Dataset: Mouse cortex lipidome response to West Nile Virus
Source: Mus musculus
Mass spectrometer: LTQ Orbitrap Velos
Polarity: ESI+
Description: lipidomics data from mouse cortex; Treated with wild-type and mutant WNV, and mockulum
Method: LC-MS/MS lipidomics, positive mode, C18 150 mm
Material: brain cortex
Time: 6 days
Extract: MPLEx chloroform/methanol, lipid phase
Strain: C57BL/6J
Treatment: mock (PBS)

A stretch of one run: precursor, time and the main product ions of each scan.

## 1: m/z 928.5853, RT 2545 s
```text
268.9946 (Intensität 1)
286.9139 (Intensität 72)
287.9774 (Intensität 9)
313.2852 (Intensität 1)
623.5449 (Intensität 100)
624.5675 (Intensität 1)
663.5040 (Intensität 4)
664.5356 (Intensität 6)
671.3129 (Intensität 3)
672.2935 (Intensität 2)
766.5394 (Intensität 1)
840.7721 (Intensität 1)
841.5376 (Intensität 3)
883.6180 (Intensität 4)
909.7378 (Intensität 1)
910.6779 (Intensität 1)
928.5757 (Intensität 31)
```

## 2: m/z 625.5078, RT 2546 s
```text
145.0377 (Intensität 22)
147.0901 (Intensität 13)
172.0975 (Intensität 23)
175.1373 (Intensität 21)
183.0268 (Intensität 15)
184.1385 (Intensität 16)
185.1031 (Intensität 17)
186.1123 (Intensität 15)
195.1219 (Intensität 22)
199.1785 (Intensität 21)
201.2294 (Intensität 20)
223.9864 (Intensität 17)
228.2227 (Intensität 14)
239.1335 (Intensität 17)
240.1715 (Intensität 16)
267.1718 (Intensität 16)
284.2180 (Intensität 15)
285.0954 (Intensität 15)
293.2361 (Intensität 20)
294.1841 (Intensität 17)
313.3207 (Intensität 74)
314.2504 (Intensität 100)
315.3560 (Intensität 43)
341.4238 (Intensität 28)
368.3521 (Intensität 64)
369.2329 (Intensität 17)
533.5410 (Intensität 12)
551.4900 (Intensität 13)
```

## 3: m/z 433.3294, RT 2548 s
```text
99.0323 (Intensität 11)
127.0684 (Intensität 30)
141.0860 (Intensität 40)
149.0672 (Intensität 13)
208.9549 (Intensität 3)
210.9878 (Intensität 6)
243.1538 (Intensität 1)
261.2970 (Intensität 1)
273.8249 (Intensität 1)
275.0479 (Intensität 88)
289.1433 (Intensität 100)
293.2769 (Intensität 12)
307.1659 (Intensität 9)
319.0114 (Intensität 6)
320.8766 (Intensität 63)
321.9264 (Intensität 7)
322.9828 (Intensität 56)
323.9150 (Intensität 4)
345.1770 (Intensität 1)
350.1730 (Intensität 2)
358.4257 (Intensität 2)
377.0712 (Intensität 2)
387.6547 (Intensität 3)
397.3394 (Intensität 1)
415.4622 (Intensität 8)
416.3629 (Intensität 3)
```

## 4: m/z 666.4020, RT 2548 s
```text
95.0854 (Intensität 1)
133.0846 (Intensität 1)
215.1424 (Intensität 3)
223.0511 (Intensität 4)
227.1998 (Intensität 9)
243.1728 (Intensität 1)
271.2052 (Intensität 7)
279.1133 (Intensität 11)
281.2831 (Intensität 4)
335.1758 (Intensität 10)
433.1537 (Intensität 5)
453.1203 (Intensität 8)
509.1838 (Intensität 42)
565.2453 (Intensität 12)
621.3090 (Intensität 100)
```

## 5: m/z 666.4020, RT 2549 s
```text
167.1568 (Intensität 7)
179.0167 (Intensität 9)
278.1459 (Intensität 9)
281.2854 (Intensität 7)
308.2480 (Intensität 13)
309.3264 (Intensität 100)
317.1714 (Intensität 19)
326.1933 (Intensität 5)
342.3948 (Intensität 23)
360.2703 (Intensität 5)
402.4414 (Intensität 21)
449.3487 (Intensität 7)
452.4448 (Intensität 11)
554.4307 (Intensität 5)
621.4365 (Intensität 7)
622.5386 (Intensität 10)
647.6631 (Intensität 6)
648.4213 (Intensität 6)
```

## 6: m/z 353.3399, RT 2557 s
```text
123.1061 (Intensität 4)
142.0527 (Intensität 2)
153.1071 (Intensität 5)
157.1975 (Intensität 2)
183.0614 (Intensität 2)
195.1833 (Intensität 2)
219.2203 (Intensität 3)
227.1853 (Intensität 2)
233.1018 (Intensität 6)
235.2656 (Intensität 5)
251.1029 (Intensität 2)
255.2125 (Intensität 2)
262.8455 (Intensität 2)
265.1022 (Intensität 8)
285.2576 (Intensität 100)
293.1501 (Intensität 7)
294.2645 (Intensität 4)
295.1732 (Intensität 3)
307.3185 (Intensität 7)
308.2194 (Intensität 2)
311.1521 (Intensität 4)
313.0409 (Intensität 2)
317.3203 (Intensität 7)
319.3303 (Intensität 3)
326.2502 (Intensität 3)
335.2242 (Intensität 29)
336.2579 (Intensität 3)
353.3347 (Intensität 51)
```

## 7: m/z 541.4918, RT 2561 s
```text
151.1180 (Intensität 7)
195.0824 (Intensität 5)
201.1113 (Intensität 34)
239.0444 (Intensität 10)
249.2033 (Intensität 7)
284.1671 (Intensität 12)
310.1454 (Intensität 8)
323.4016 (Intensität 9)
347.1646 (Intensität 11)
367.3479 (Intensität 6)
409.2574 (Intensität 5)
412.2310 (Intensität 6)
415.4253 (Intensität 14)
420.1991 (Intensität 9)
439.4142 (Intensität 6)
459.3884 (Intensität 14)
460.1668 (Intensität 10)
467.2288 (Intensität 5)
480.2845 (Intensität 6)
481.3990 (Intensität 6)
496.2788 (Intensität 43)
496.9525 (Intensität 26)
497.6567 (Intensität 7)
505.4458 (Intensität 15)
506.4564 (Intensität 6)
514.9577 (Intensität 7)
523.5793 (Intensität 100)
524.4670 (Intensität 57)
```

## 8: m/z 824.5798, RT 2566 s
```text
183.9946 (Intensität 100)
184.9600 (Intensität 2)
186.0695 (Intensität 1)
255.2836 (Intensität 3)
341.3451 (Intensität 1)
392.3964 (Intensität 4)
424.3698 (Intensität 1)
433.2386 (Intensität 2)
496.3976 (Intensität 1)
497.5869 (Intensität 1)
524.4511 (Intensität 5)
540.4818 (Intensität 3)
641.6557 (Intensität 3)
665.7513 (Intensität 1)
683.6791 (Intensität 4)
726.6538 (Intensität 1)
739.5170 (Intensität 3)
765.6593 (Intensität 10)
768.7748 (Intensität 1)
781.7094 (Intensität 3)
788.7654 (Intensität 2)
806.6157 (Intensität 38)
807.5833 (Intensität 2)
824.5916 (Intensität 25)
```

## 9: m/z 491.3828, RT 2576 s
```text
197.1723 (Intensität 3)
210.1426 (Intensität 10)
235.2120 (Intensität 4)
255.1951 (Intensität 2)
261.1742 (Intensität 3)
311.2866 (Intensität 3)
315.1215 (Intensität 3)
335.1805 (Intensität 3)
337.2611 (Intensität 3)
341.1973 (Intensität 6)
342.2914 (Intensität 5)
348.3089 (Intensität 4)
349.2530 (Intensität 2)
352.3845 (Intensität 4)
383.2921 (Intensität 2)
385.4482 (Intensität 2)
403.1304 (Intensität 7)
408.3159 (Intensität 10)
418.8282 (Intensität 3)
428.9142 (Intensität 3)
445.4973 (Intensität 10)
446.3476 (Intensität 22)
447.4125 (Intensität 3)
463.7689 (Intensität 4)
473.4754 (Intensität 100)
474.3013 (Intensität 24)
487.3893 (Intensität 5)
491.3810 (Intensität 98)
```

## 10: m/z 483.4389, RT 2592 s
```text
125.1368 (Intensität 2)
227.1891 (Intensität 3)
233.1913 (Intensität 2)
235.1704 (Intensität 1)
238.2581 (Intensität 1)
282.1782 (Intensität 2)
292.2433 (Intensität 1)
305.0970 (Intensität 1)
306.2048 (Intensität 2)
329.2281 (Intensität 1)
347.0973 (Intensität 1)
349.3517 (Intensität 1)
363.2487 (Intensität 2)
367.1087 (Intensität 1)
393.3041 (Intensität 2)
397.3774 (Intensität 3)
411.4537 (Intensität 2)
438.4653 (Intensität 6)
439.3277 (Intensität 3)
441.2782 (Intensität 2)
447.2915 (Intensität 1)
451.3444 (Intensität 2)
455.5401 (Intensität 3)
456.3926 (Intensität 2)
465.4418 (Intensität 100)
466.3661 (Intensität 10)
467.4856 (Intensität 3)
483.4438 (Intensität 34)
```

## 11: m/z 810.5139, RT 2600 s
```text
183.9663 (Intensität 10)
185.0313 (Intensität 4)
385.0883 (Intensität 1)
386.3575 (Intensität 2)
390.2014 (Intensität 2)
400.6861 (Intensität 1)
486.5855 (Intensität 1)
525.3024 (Intensität 1)
571.3975 (Intensität 2)
575.5262 (Intensität 2)
603.7551 (Intensität 2)
623.5132 (Intensität 8)
624.6407 (Intensität 12)
625.5485 (Intensität 100)
626.2745 (Intensität 4)
630.7421 (Intensität 1)
668.7333 (Intensität 2)
669.6235 (Intensität 6)
711.9191 (Intensität 1)
712.6230 (Intensität 9)
723.6543 (Intensität 3)
750.5382 (Intensität 3)
751.6427 (Intensität 7)
765.5482 (Intensität 3)
767.5316 (Intensität 4)
778.6154 (Intensität 2)
792.5886 (Intensität 7)
793.6273 (Intensität 2)
```

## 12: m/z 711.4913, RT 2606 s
```text
237.1757 (Intensität 18)
262.2721 (Intensität 12)
263.1822 (Intensität 30)
269.2771 (Intensität 35)
303.2676 (Intensität 51)
347.1602 (Intensität 15)
426.9342 (Intensität 11)
430.6789 (Intensität 32)
529.6254 (Intensität 100)
530.5569 (Intensität 56)
575.6386 (Intensität 67)
594.9425 (Intensität 13)
612.6379 (Intensität 28)
652.6361 (Intensität 35)
667.5551 (Intensität 16)
684.2174 (Intensität 23)
692.6429 (Intensität 65)
693.6167 (Intensität 49)
```

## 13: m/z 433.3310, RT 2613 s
```text
95.0854 (Intensität 1)
98.9840 (Intensität 70)
149.0232 (Intensität 3)
170.0960 (Intensität 17)
171.1009 (Intensität 1)
193.0580 (Intensität 1)
206.0728 (Intensität 3)
207.0751 (Intensität 3)
208.0694 (Intensität 53)
208.9526 (Intensität 14)
209.0765 (Intensität 2)
210.9495 (Intensität 18)
212.9459 (Intensität 3)
226.2523 (Intensität 5)
292.2991 (Intensität 12)
293.3027 (Intensität 1)
320.9184 (Intensität 3)
322.9151 (Intensität 2)
349.2477 (Intensität 7)
350.2413 (Intensität 100)
379.3228 (Intensität 2)
415.2953 (Intensität 3)
416.2886 (Intensität 94)
```

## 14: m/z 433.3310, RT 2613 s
```text
149.0307 (Intensität 3)
170.1583 (Intensität 11)
171.0507 (Intensität 3)
208.1445 (Intensität 17)
208.9649 (Intensität 7)
211.0196 (Intensität 6)
275.1603 (Intensität 4)
289.2768 (Intensität 2)
292.3429 (Intensität 8)
293.2660 (Intensität 2)
307.1136 (Intensität 1)
318.9596 (Intensität 7)
320.9235 (Intensität 47)
321.9155 (Intensität 2)
322.8866 (Intensität 39)
323.8322 (Intensität 1)
337.4185 (Intensität 2)
349.2870 (Intensität 3)
350.3503 (Intensität 84)
351.3872 (Intensität 4)
395.2853 (Intensität 1)
416.3966 (Intensität 100)
417.4617 (Intensität 7)
419.7943 (Intensität 2)
```

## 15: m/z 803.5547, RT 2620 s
```text
184.1082 (Intensität 5)
203.2087 (Intensität 3)
205.1424 (Intensität 1)
219.1300 (Intensität 100)
220.1187 (Intensität 76)
221.1108 (Intensität 17)
504.4795 (Intensität 2)
506.2793 (Intensität 2)
560.2772 (Intensität 1)
561.4354 (Intensität 1)
562.2952 (Intensität 2)
618.0129 (Intensität 2)
618.6919 (Intensität 2)
662.5084 (Intensität 4)
668.9271 (Intensität 1)
673.7068 (Intensität 1)
675.2079 (Intensität 1)
680.6282 (Intensität 1)
705.4299 (Intensität 1)
729.2400 (Intensität 2)
730.4983 (Intensität 22)
737.6711 (Intensität 1)
746.6614 (Intensität 4)
747.4675 (Intensität 1)
760.5563 (Intensität 1)
785.0239 (Intensität 10)
785.7469 (Intensität 31)
786.5698 (Intensität 95)
```

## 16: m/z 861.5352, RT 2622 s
```text
196.0368 (Intensität 3)
269.1791 (Intensität 3)
287.1939 (Intensität 8)
309.1891 (Intensität 4)
313.2971 (Intensität 10)
315.2856 (Intensität 2)
343.1318 (Intensität 3)
345.2653 (Intensität 4)
436.2054 (Intensität 2)
437.0754 (Intensität 10)
465.2747 (Intensität 6)
538.3857 (Intensität 12)
549.2609 (Intensität 5)
557.6016 (Intensität 4)
576.2537 (Intensität 7)
582.3400 (Intensität 3)
599.6622 (Intensität 62)
600.5247 (Intensität 69)
601.5957 (Intensität 100)
602.5856 (Intensität 3)
604.3308 (Intensität 6)
674.9576 (Intensität 9)
676.7257 (Intensität 5)
756.2827 (Intensität 4)
760.4348 (Intensität 3)
763.5649 (Intensität 43)
775.4990 (Intensität 5)
843.9794 (Intensität 18)
```

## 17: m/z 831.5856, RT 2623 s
```text
203.1852 (Intensität 14)
204.1564 (Intensität 2)
219.2305 (Intensität 100)
220.1980 (Intensität 89)
221.1795 (Intensität 17)
267.1689 (Intensität 7)
355.0916 (Intensität 5)
384.1347 (Intensität 5)
402.2643 (Intensität 5)
441.2242 (Intensität 5)
501.4580 (Intensität 9)
502.2531 (Intensität 3)
537.1826 (Intensität 2)
561.3521 (Intensität 19)
593.2516 (Intensität 2)
624.6497 (Intensität 9)
646.5743 (Intensität 33)
647.4498 (Intensität 7)
702.7863 (Intensität 4)
711.6104 (Intensität 7)
729.3634 (Intensität 4)
733.8209 (Intensität 8)
744.6035 (Intensität 8)
745.6069 (Intensität 3)
755.5408 (Intensität 4)
786.5200 (Intensität 8)
788.5571 (Intensität 5)
813.7429 (Intensität 51)
```

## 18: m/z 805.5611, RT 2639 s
```text
184.0385 (Intensität 35)
184.9958 (Intensität 7)
187.0291 (Intensität 3)
207.9432 (Intensität 3)
219.0183 (Intensität 4)
220.1125 (Intensität 3)
222.2496 (Intensität 9)
241.0543 (Intensität 12)
297.2039 (Intensität 13)
370.1299 (Intensität 53)
391.3611 (Intensität 5)
447.3159 (Intensität 3)
524.6244 (Intensität 3)
588.4325 (Intensität 100)
602.4749 (Intensität 3)
605.4708 (Intensität 2)
610.8209 (Intensität 6)
620.8018 (Intensität 9)
649.6343 (Intensität 4)
664.7153 (Intensität 11)
705.4279 (Intensität 7)
717.6461 (Intensität 10)
718.6274 (Intensität 7)
747.5474 (Intensität 14)
760.5162 (Intensität 9)
761.6757 (Intensität 2)
787.7233 (Intensität 69)
788.6039 (Intensität 14)
```

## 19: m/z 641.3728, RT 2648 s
```text
159.1216 (Intensität 8)
169.1501 (Intensität 7)
184.0504 (Intensität 11)
194.9920 (Intensität 45)
245.1262 (Intensität 10)
301.0415 (Intensität 19)
339.9449 (Intensität 7)
341.3269 (Intensität 36)
347.3791 (Intensität 8)
355.2644 (Intensität 10)
365.2998 (Intensität 85)
383.4299 (Intensität 36)
424.4707 (Intensität 7)
432.5139 (Intensität 11)
468.3819 (Intensität 8)
469.5199 (Intensität 15)
553.4989 (Intensität 7)
557.4952 (Intensität 13)
578.6857 (Intensität 92)
581.7886 (Intensität 19)
583.3901 (Intensität 51)
588.4478 (Intensität 10)
595.4343 (Intensität 9)
596.5341 (Intensität 14)
599.4561 (Intensität 7)
605.2956 (Intensität 7)
623.6144 (Intensität 100)
624.4484 (Intensität 14)
```

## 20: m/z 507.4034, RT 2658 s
```text
167.1798 (Intensität 3)
241.2347 (Intensität 6)
293.0997 (Intensität 4)
393.3737 (Intensität 4)
420.4478 (Intensität 6)
426.8509 (Intensität 6)
435.6689 (Intensität 3)
447.4636 (Intensität 5)
465.2122 (Intensität 3)
466.3118 (Intensität 2)
471.6703 (Intensität 7)
474.3288 (Intensität 6)
480.5078 (Intensität 2)
489.3433 (Intensität 100)
489.9879 (Intensität 12)
492.4911 (Intensität 3)
```

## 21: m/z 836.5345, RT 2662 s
```text
649.6512 (Intensität 5)
650.6166 (Intensität 12)
651.5526 (Intensität 100)
652.3054 (Intensität 6)
738.6859 (Intensität 3)
818.6337 (Intensität 1)
```

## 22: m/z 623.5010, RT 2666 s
```text
131.0393 (Intensität 6)
142.9804 (Intensität 6)
145.0588 (Intensität 11)
155.0884 (Intensität 6)
157.0848 (Intensität 8)
158.9731 (Intensität 8)
169.0717 (Intensität 8)
171.1207 (Intensität 7)
173.0508 (Intensität 8)
180.9884 (Intensität 9)
183.0747 (Intensität 7)
185.1464 (Intensität 7)
197.0742 (Intensität 8)
199.0865 (Intensität 7)
201.1297 (Intensität 10)
209.0883 (Intensität 7)
211.1225 (Intensität 8)
213.1355 (Intensität 7)
223.1391 (Intensität 8)
225.1334 (Intensität 7)
239.1630 (Intensität 20)
253.2204 (Intensität 6)
257.1961 (Intensität 7)
293.2835 (Intensität 13)
311.2975 (Intensität 9)
313.2610 (Intensität 100)
367.2484 (Intensität 25)
623.4959 (Intensität 60)
```

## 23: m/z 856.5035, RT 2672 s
```text
208.0137 (Intensität 4)
351.2736 (Intensität 1)
373.4482 (Intensität 2)
402.3812 (Intensität 5)
528.5712 (Intensität 2)
574.5591 (Intensität 5)
596.6768 (Intensität 5)
609.5795 (Intensität 4)
618.4501 (Intensität 1)
636.2087 (Intensität 3)
649.6342 (Intensität 33)
671.5729 (Intensität 100)
672.2715 (Intensität 2)
689.5363 (Intensität 5)
751.7195 (Intensität 2)
758.7208 (Intensität 12)
769.6281 (Intensität 39)
837.7610 (Intensität 3)
839.7960 (Intensität 3)
```

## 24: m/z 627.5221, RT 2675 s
```text
130.9557 (Intensität 1)
135.0417 (Intensität 1)
145.0345 (Intensität 1)
157.0821 (Intensität 1)
201.0797 (Intensität 2)
203.1005 (Intensität 4)
204.1476 (Intensität 4)
230.2342 (Intensität 1)
269.2626 (Intensität 8)
270.3175 (Intensität 9)
271.2489 (Intensität 2)
272.2293 (Intensität 1)
287.2655 (Intensität 1)
288.3307 (Intensität 1)
323.3767 (Intensität 1)
339.3428 (Intensität 51)
340.2597 (Intensität 100)
341.2603 (Intensität 83)
342.0642 (Intensität 2)
343.2230 (Intensität 2)
344.3213 (Intensität 1)
345.2808 (Intensität 2)
394.3793 (Intensität 2)
395.4436 (Intensität 2)
463.2582 (Intensität 2)
564.5061 (Intensität 2)
582.5957 (Intensität 1)
609.6862 (Intensität 3)
```

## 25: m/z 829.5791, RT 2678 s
```text
184.0721 (Intensität 31)
203.1266 (Intensität 2)
219.1577 (Intensität 100)
280.2829 (Intensität 3)
315.2450 (Intensität 3)
393.2560 (Intensität 2)
504.4481 (Intensität 2)
513.7565 (Intensität 3)
622.5479 (Intensität 2)
644.7382 (Intensität 7)
688.6664 (Intensität 5)
690.6510 (Intensität 3)
706.7290 (Intensität 4)
731.5410 (Intensität 3)
739.5396 (Intensität 4)
741.8275 (Intensität 4)
742.6448 (Intensität 12)
744.7045 (Intensität 10)
769.7115 (Intensität 3)
772.8774 (Intensität 2)
773.5465 (Intensität 4)
782.5293 (Intensität 2)
784.2898 (Intensität 6)
793.8962 (Intensität 3)
797.4442 (Intensität 3)
811.7622 (Intensität 29)
812.8431 (Intensität 3)
813.7665 (Intensität 3)
```

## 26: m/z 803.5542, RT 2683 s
```text
184.0446 (Intensität 27)
365.2491 (Intensität 23)
381.3033 (Intensität 8)
388.1797 (Intensität 13)
402.2844 (Intensität 14)
419.3011 (Intensität 29)
448.2534 (Intensität 12)
450.3951 (Intensität 17)
464.2622 (Intensität 7)
478.4667 (Intensität 10)
492.3985 (Intensität 10)
595.3746 (Intensität 9)
649.5682 (Intensität 18)
662.7183 (Intensität 14)
707.8066 (Intensität 15)
744.6051 (Intensität 28)
747.5197 (Intensität 44)
760.5883 (Intensität 100)
761.4836 (Intensität 12)
767.5391 (Intensität 21)
785.6642 (Intensität 86)
786.8131 (Intensität 24)
```

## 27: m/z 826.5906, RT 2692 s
```text
185.1889 (Intensität 33)
223.8053 (Intensität 73)
616.7796 (Intensität 84)
683.4237 (Intensität 27)
728.4247 (Intensität 100)
768.7992 (Intensität 47)
783.6002 (Intensität 48)
808.5176 (Intensität 54)
```

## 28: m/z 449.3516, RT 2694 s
```text
83.0523 (Intensität 2)
109.0825 (Intensität 2)
141.0722 (Intensität 72)
142.0992 (Intensität 45)
143.0607 (Intensität 15)
177.1746 (Intensität 2)
193.2088 (Intensität 3)
232.9758 (Intensität 1)
253.1847 (Intensität 2)
289.2526 (Intensität 32)
290.1785 (Intensität 88)
291.2283 (Intensität 100)
301.3103 (Intensität 1)
307.2883 (Intensität 5)
308.2453 (Intensität 19)
309.2910 (Intensität 10)
314.2868 (Intensität 2)
323.3085 (Intensität 2)
403.6955 (Intensität 5)
404.4050 (Intensität 1)
413.3568 (Intensität 2)
414.4539 (Intensität 3)
417.1144 (Intensität 1)
419.9120 (Intensität 2)
431.4423 (Intensität 25)
432.2946 (Intensität 6)
440.8640 (Intensität 2)
```

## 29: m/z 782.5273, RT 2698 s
```text
184.1504 (Intensität 5)
215.1521 (Intensität 4)
225.1413 (Intensität 2)
301.3681 (Intensität 6)
341.3290 (Intensität 8)
343.1633 (Intensität 2)
364.4230 (Intensität 3)
442.4987 (Intensität 3)
455.2654 (Intensität 4)
466.5596 (Intensität 2)
498.3036 (Intensität 2)
516.5164 (Intensität 5)
559.4896 (Intensität 33)
602.7095 (Intensität 3)
620.8011 (Intensität 2)
641.5906 (Intensität 100)
682.4987 (Intensität 11)
684.5527 (Intensität 6)
695.6501 (Intensität 7)
764.7029 (Intensität 11)
767.6395 (Intensität 6)
```

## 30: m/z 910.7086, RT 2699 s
```text
283.0604 (Intensität 25)
284.0471 (Intensität 8)
285.0142 (Intensität 10)
311.1703 (Intensität 5)
340.3146 (Intensität 3)
367.2352 (Intensität 3)
433.1734 (Intensität 2)
443.3049 (Intensität 2)
605.4734 (Intensität 2)
626.7746 (Intensität 9)
628.6988 (Intensität 4)
647.6554 (Intensität 11)
648.5181 (Intensität 39)
649.5737 (Intensität 50)
650.5969 (Intensität 91)
651.6775 (Intensität 3)
655.5632 (Intensität 3)
667.4268 (Intensität 5)
669.4898 (Intensität 4)
723.7091 (Intensität 5)
725.7280 (Intensität 100)
726.7545 (Intensität 7)
748.4784 (Intensität 3)
759.4717 (Intensität 3)
852.5507 (Intensität 3)
874.7968 (Intensität 4)
891.8580 (Intensität 3)
892.8115 (Intensität 13)
```
